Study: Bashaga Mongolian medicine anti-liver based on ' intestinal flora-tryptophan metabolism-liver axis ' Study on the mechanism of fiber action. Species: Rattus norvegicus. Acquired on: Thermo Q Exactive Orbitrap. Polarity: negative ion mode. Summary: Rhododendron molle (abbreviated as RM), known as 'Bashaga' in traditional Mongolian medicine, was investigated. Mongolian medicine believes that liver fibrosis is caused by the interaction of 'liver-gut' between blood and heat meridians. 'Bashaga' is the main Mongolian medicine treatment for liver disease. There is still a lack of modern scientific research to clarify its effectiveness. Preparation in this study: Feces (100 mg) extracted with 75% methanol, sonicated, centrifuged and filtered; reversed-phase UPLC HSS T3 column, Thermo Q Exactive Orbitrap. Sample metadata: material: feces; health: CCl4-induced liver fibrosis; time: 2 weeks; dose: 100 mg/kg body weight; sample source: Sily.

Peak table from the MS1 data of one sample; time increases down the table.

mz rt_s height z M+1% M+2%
454.2805 569 1.2e5 - - -
572.2107 569 1.2e5 - - -
120.8954 569 8.8e4 - - -
152.8854 569 8.0e4 - - -
503.2097 569 7.8e4 - - -
521.2922 569 7.3e4 - - -
148.9690 569 6.6e4 - - -
182.9184 569 5.7e4 - - -
631.2131 569 5.5e4 - - -
439.2852 569 5.1e4 - - -
537.2888 569 4.4e4 - - -
511.2729 569 4.3e4 - - -
157.9302 569 4.2e4 - - -
595.2883 569 4.2e4 - - -
265.1478 569 4.1e4 - - -
220.8724 569 3.7e4 - - -
169.8329 569 3.6e4 - - -
523.3639 569 2.7e4 - - -
413.2680 571 2.4e5 - - -
583.4573 571 2.3e5 - - -
481.2565 571 5.0e4 - - -
275.9057 571 4.8e4 - - -
188.9323 571 3.6e4 - - -
415.2851 571 3.5e4 - - -
227.9345 571 3.3e4 - - -
307.8558 571 2.8e4 - - -
431.3164 573 1.8e5 - - -
409.2956 573 1.2e5 - - -
338.8588 573 5.3e4 - - -
531.3749 573 4.5e4 - - -
673.5398 573 4.3e4 - - -
405.3003 573 3.8e4 - - -
257.2120 575 2.2e5 - - -
551.3434 575 1.8e5 - - -
477.3583 575 1.3e5 - - -
129.9351 575 1.2e5 - - -
122.8928 575 1.1e5 - - -
513.3001 575 7.1e4 - - -
215.8679 575 6.3e4 - - -
356.2804 575 5.5e4 - - -
221.8419 575 4.8e4 - - -
293.2485 575 4.8e4 - - -
441.2671 575 4.5e4 - - -
146.0236 575 2.8e4 - - -
538.3228 577 4.3e5 1 25 -
401.2695 577 3.8e5 1 27 -
475.3273 577 2.5e5 1 46 -
411.3476 577 2.1e5 1 32 -
473.3270 577 1.8e5 - - -
591.3186 577 1.5e5 - - -
533.2574 577 1.1e5 1 33 -
447.3481 577 1.0e5 - - -
485.3267 577 9.2e4 - - -
501.3193 577 7.8e4 - - -
125.8719 577 7.3e4 - - -
411.8806 577 6.9e4 - - -
575.2519 577 5.4e4 - - -
493.2626 577 5.3e4 - - -
627.4830 577 5.0e4 - - -
123.9007 577 4.1e4 - - -
116.9227 577 4.1e4 - - -
639.4949 577 4.1e4 - - -
225.8968 577 3.8e4 - - -
189.8502 577 3.6e4 - - -
826.5577 577 3.3e4 - - -
325.2746 579 2.8e5 1 24 -
701.3744 579 1.4e5 - - -
157.8618 579 4.0e4 - - -
349.2746 579 3.9e4 - - -
493.3533 579 3.0e4 - - -
598.2986 579 2.9e4 - - -
154.0359 579 2.7e4 - - -
624.5203 579 2.6e4 - - -
537.3199 581 4.4e5 - - -
416.1426 581 3.2e5 - - -
554.3093 581 3.2e5 - - -
569.2568 581 2.6e5 - - -
443.1734 581 2.5e5 - - -
458.0847 581 1.9e5 - - -
445.1738 581 1.8e5 - - -
460.0819 581 1.6e5 - - -
535.4000 581 1.0e5 1 40 -
326.9030 581 8.6e4 - - -
437.3270 581 7.4e4 - - -
363.2152 581 7.3e4 - - -
573.4154 581 5.0e4 - - -
471.3110 581 4.5e4 - - -
363.9097 581 4.2e4 - - -
235.8434 581 4.0e4 - - -
529.3197 581 4.0e4 - - -
298.1562 581 3.6e4 - - -
532.9251 581 2.6e4 - - -
559.3999 584 1.8e5 - - -
513.3199 584 1.1e5 - - -
217.8650 584 5.4e4 - - -
585.3523 584 5.4e4 - - -
215.0012 584 5.4e4 - - -
472.8334 584 3.8e4 - - -
171.9096 584 3.2e4 - - -
467.3141 586 4.3e5 1 29 32
